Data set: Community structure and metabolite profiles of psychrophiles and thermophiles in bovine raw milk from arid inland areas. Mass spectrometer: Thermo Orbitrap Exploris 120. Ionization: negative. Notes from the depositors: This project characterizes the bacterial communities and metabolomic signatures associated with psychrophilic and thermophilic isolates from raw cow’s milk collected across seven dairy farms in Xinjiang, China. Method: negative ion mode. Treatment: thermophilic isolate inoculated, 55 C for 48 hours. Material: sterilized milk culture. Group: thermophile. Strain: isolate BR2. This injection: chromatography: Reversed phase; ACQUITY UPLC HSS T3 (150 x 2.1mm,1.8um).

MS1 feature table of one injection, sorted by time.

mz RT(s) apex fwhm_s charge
901.2026 390 7.0e6 5 1
564.3461 390 2.3e5 23 1
891.1741 390 2.2e5 6 1
965.2150 391 6.0e6 5 1
233.1553 391 1.9e6 2 1
853.1849 391 1.5e6 4 -
107.2477 391 2.8e5 3 -
137.8923 391 1.9e5 50 -
791.1836 391 4.4e5 2 1
955.1861 391 2.2e5 5 1
269.2130 392 3.5e5 3 1
247.1711 392 6.0e5 2 1
773.0555 392 2.2e5 3 1
271.2287 392 3.0e5 6 1
855.1950 393 3.2e5 3 1
917.1978 393 1.6e6 3 1
239.0604 393 3.2e5 3 -
223.0290 394 4.2e5 3 -
981.2101 394 1.6e6 3 1
373.0463 394 2.8e5 3 1
919.2021 394 2.5e5 8 1
419.0518 394 3.0e5 3 1
663.1597 394 2.6e5 7 1
199.1709 394 6.6e5 3 1
457.2128 395 1.2e6 3 1
447.1838 395 7.7e5 3 1
474.2030 395 6.8e5 3 1
411.2070 395 3.9e5 3 1
393.1963 395 1.1e6 2 1
353.2130 395 2.0e6 2 1
295.2288 395 5.9e5 4 1
647.0936 396 2.4e5 62 -
727.1721 396 3.4e5 6 -
100.9340 396 8.7e5 9 -
371.0670 396 5.8e5 2 1
269.2494 397 2.4e5 7 -
791.1844 397 2.8e5 6 1
855.1968 399 3.6e5 5 -
443.2481 400 4.1e5 14 1
919.2094 400 3.4e5 5 -
